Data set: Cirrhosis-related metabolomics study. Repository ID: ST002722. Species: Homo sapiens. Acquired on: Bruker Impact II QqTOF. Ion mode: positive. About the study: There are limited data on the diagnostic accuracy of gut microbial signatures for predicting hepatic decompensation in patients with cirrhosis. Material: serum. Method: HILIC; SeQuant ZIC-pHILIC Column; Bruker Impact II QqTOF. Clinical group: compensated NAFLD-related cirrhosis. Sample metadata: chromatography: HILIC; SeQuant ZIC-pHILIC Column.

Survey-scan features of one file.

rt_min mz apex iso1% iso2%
1.93 602.429 2.2e4 52 -
1.93 580.417 1.8e4 52 -
1.93 558.402 1.7e4 59 -
1.93 573.408 1.7e4 61 -
1.93 624.441 1.6e4 66 -
1.93 631.449 1.6e4 68 -
1.93 675.475 1.6e4 66 -
1.93 660.471 1.5e4 54 -
1.93 551.395 1.5e4 63 -
1.93 653.462 1.5e4 66 -
1.93 609.436 1.5e4 59 -
1.93 595.422 1.4e4 66 -
1.93 704.497 1.4e4 58 -
1.93 529.382 1.4e4 63 -
1.93 544.387 1.4e4 44 -
1.93 376.259 1.2e4 28 -
1.93 500.362 1.2e4 54 -
1.93 522.372 1.1e4 57 -
1.93 507.368 1.1e4 61 -
1.93 616.441 9.6e3 63 -
1.93 478.348 8.6e3 55 -
1.93 682.984 8.6e3 - -
1.93 515.367 8.0e3 49 -
1.93 711.503 7.8e3 78 -
1.93 806.572 7.3e3 - -
1.93 612.519 7.0e3 - -
1.93 493.353 6.7e3 53 -
1.93 689.487 6.7e3 81 -
1.93 463.343 6.5e3 54 -
1.93 850.600 6.4e3 - -
1.93 317.268 6.4e3 - -
1.93 281.247 6.0e3 - -
1.93 667.477 5.7e3 69 -
1.93 718.503 5.6e3 55 -
1.93 338.341 4.9e3 - -
1.93 645.462 4.8e3 56 -
1.93 531.356 4.5e3 - -
1.93 740.520 4.4e3 - -
1.93 768.533 4.2e3 - -
1.93 449.327 4.2e3 - -
1.93 769.538 4.0e3 - -
1.93 763.034 3.6e3 - -
1.93 908.642 3.6e3 - -
1.93 279.232 3.6e3 - -
1.93 706.439 3.5e3 - -
1.93 299.258 3.3e3 - -
1.93 267.172 3.3e3 - -
1.93 791.554 3.2e3 - -
1.93 610.506 2.8e3 - -
1.93 427.313 2.7e3 - -
1.93 572.917 2.7e3 - -
1.97 520.348 3.1e4 33 -
1.97 646.454 1.9e4 53 -
1.97 617.434 1.5e4 56 -
1.97 697.489 1.4e4 70 -
1.97 748.522 1.3e4 51 -
1.97 719.501 1.3e4 59 -
1.97 588.416 1.3e4 43 -
1.97 668.468 1.3e4 76 -
1.97 661.463 1.2e4 48 -
1.97 566.401 1.1e4 55 -
1.97 712.496 9.9e3 69 -
1.97 726.509 9.7e3 82 -
1.97 792.551 9.6e3 - -
1.97 778.540 9.4e3 - -
1.97 559.395 9.2e3 48 -
1.97 610.429 9.1e3 57 -
1.97 530.379 9.0e3 34 -
1.97 506.332 8.0e3 - -
1.97 770.537 7.9e3 76 -
1.97 581.409 7.8e3 58 -
1.97 733.515 7.8e3 71 -
1.97 654.457 7.6e3 66 -
1.97 755.529 7.5e3 69 -
1.97 534.367 7.3e3 37 -
1.97 625.438 7.3e3 49 -
1.97 836.581 7.2e3 - -
1.97 639.948 7.1e3 74 -
1.97 471.340 6.6e3 48 -
1.97 742.016 6.5e3 80 -
1.97 486.352 6.4e3 - -
1.97 552.389 6.0e3 61 -
1.97 508.362 5.5e3 47 -
1.97 894.624 5.4e3 51 48
1.97 799.556 5.4e3 80 -
1.97 880.611 4.9e3 44 -
1.97 778.042 4.7e3 - -
1.97 793.049 4.6e3 120 -
1.97 537.883 4.5e3 - -
1.97 442.322 4.5e3 - -
1.97 784.549 4.3e3 77 -
1.97 938.654 4.3e3 - -
1.97 924.639 4.2e3 - -
1.97 503.322 4.2e3 - -
1.97 464.335 4.0e3 - -
1.97 568.402 3.8e3 68 -
1.97 587.748 3.6e3 - -
1.97 807.063 3.2e3 - -
1.97 864.614 3.2e3 - -
1.97 549.055 2.7e3 - -
